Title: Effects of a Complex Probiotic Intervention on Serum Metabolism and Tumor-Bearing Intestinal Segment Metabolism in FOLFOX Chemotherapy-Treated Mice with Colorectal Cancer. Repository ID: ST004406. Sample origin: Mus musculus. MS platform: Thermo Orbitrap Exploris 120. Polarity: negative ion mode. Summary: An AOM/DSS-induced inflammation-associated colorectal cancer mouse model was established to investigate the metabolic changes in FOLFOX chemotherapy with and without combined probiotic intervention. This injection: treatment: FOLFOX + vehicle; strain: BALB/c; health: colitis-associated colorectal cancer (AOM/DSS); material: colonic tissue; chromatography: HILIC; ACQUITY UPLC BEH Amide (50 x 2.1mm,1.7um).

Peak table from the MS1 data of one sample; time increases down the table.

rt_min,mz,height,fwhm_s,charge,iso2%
0.59,82.946,1.4e6,4,-,-
0.59,147.011,9.6e5,8,-,-
0.59,659.873,8.2e5,5,2,-
0.59,896.639,6.5e5,3,-,-
0.59,798.540,6.0e5,4,1,-
0.59,96.512,5.6e5,3,-,-
0.59,301.103,5.1e5,4,-,-
0.59,888.572,4.6e5,3,-,-
0.59,912.522,4.2e5,11,-,-
0.59,95.025,4.0e5,34,-,-
0.59,145.086,3.6e5,5,-,-
0.59,867.547,3.2e5,3,-,-
0.60,241.082,1.5e6,4,-,-
0.60,109.040,1.2e6,14,-,-
0.60,843.547,1.0e6,5,1,-
0.60,83.058,9.5e5,3,-,-
0.60,83.394,9.3e5,4,-,-
0.60,83.281,9.2e5,3,-,-
0.60,760.525,9.0e5,4,1,-
0.60,826.594,8.8e5,4,1,-
0.60,744.494,8.7e5,3,1,-
0.60,85.837,8.2e5,4,-,-
0.60,954.568,7.5e5,5,-,-
0.60,963.570,7.1e5,4,-,-
0.60,405.187,6.9e5,4,-,-
0.60,93.398,6.7e5,4,-,-
0.60,838.556,5.8e5,3,1,-
0.60,952.551,5.7e5,3,-,-
0.60,142.060,5.6e5,3,-,-
0.60,922.538,5.3e5,4,1,-
0.60,970.561,5.1e5,9,1,-
0.60,734.509,4.5e5,4,-,-
0.60,86.061,4.2e5,4,-,-
0.60,83.505,4.2e5,4,-,-
0.60,85.948,4.2e5,3,-,-
0.60,304.077,3.6e5,3,-,-
0.60,979.565,3.0e5,7,-,-
0.60,341.083,2.7e5,5,-,-
0.60,978.567,2.7e5,3,-,-
0.60,629.844,2.3e5,4,-,-
0.60,114.936,2.1e5,15,-,-
0.60,260.033,2.1e5,7,-,-
0.60,809.506,1.6e5,3,-,-
0.60,123.901,1.5e5,5,-,-
0.61,720.494,1.6e6,5,1,-
0.61,939.569,1.4e6,5,-,-
0.61,786.504,1.4e6,5,1,-
0.61,794.569,1.3e6,5,1,-
0.61,940.556,1.1e6,7,-,-
0.61,80.391,1.0e6,4,-,-
0.61,938.542,1.0e6,7,-,-
0.61,1074.732,9.4e5,4,1,44
0.61,896.524,8.9e5,5,1,-
0.61,941.581,8.1e5,5,1,-
0.61,955.567,7.6e5,7,-,-
0.61,928.550,7.3e5,4,-,-
0.61,708.495,7.3e5,5,1,-
0.61,1100.747,7.0e5,3,1,-
0.61,920.523,6.4e5,4,1,-
0.61,145.050,6.2e5,4,-,-
0.61,802.594,6.0e5,5,-,-
0.61,845.561,5.6e5,5,-,-
0.61,1098.734,5.5e5,3,1,-
0.61,956.583,5.1e5,4,-,-
0.61,924.554,5.0e5,5,1,-
0.61,911.536,4.7e5,3,-,-
0.61,972.576,4.7e5,5,-,-
0.61,800.580,4.4e5,3,-,-
0.61,732.493,3.8e5,3,-,-
0.61,93.509,3.5e5,3,-,-
0.61,87.838,3.2e5,4,-,-
0.61,93.845,3.1e5,5,-,-
0.61,855.587,2.8e5,4,-,-
0.61,657.858,2.7e5,3,-,-
0.61,966.578,2.6e5,7,-,-
0.61,173.117,2.5e5,5,-,-
0.61,961.551,2.5e5,3,-,-
0.61,935.536,2.3e5,3,-,-
0.61,87.614,2.2e5,3,-,-
0.61,498.350,2.1e5,3,-,-
0.61,1039.155,2.1e5,3,-,-
0.61,201.112,1.8e5,6,-,-
0.62,913.553,1.7e6,5,1,28
0.62,155.020,1.4e6,5,-,-
0.62,315.195,1.4e6,6,1,-
0.62,645.858,9.0e5,6,2,-
0.62,493.291,8.5e5,5,1,-
0.62,233.117,8.0e5,5,-,-
0.62,85.171,7.7e5,5,-,-
0.62,804.612,6.5e5,6,-,-
0.62,847.575,6.0e5,5,-,-
0.62,163.025,4.6e5,4,-,-
0.62,694.478,4.5e5,4,1,-
0.62,1118.758,4.0e5,3,-,-
0.62,491.275,3.6e5,5,-,-
0.62,85.283,3.6e5,4,-,-
0.62,406.191,3.5e5,6,-,-
0.62,84.723,3.5e5,5,-,-
0.62,760.488,3.4e5,5,-,-
0.62,981.579,3.4e5,6,-,-
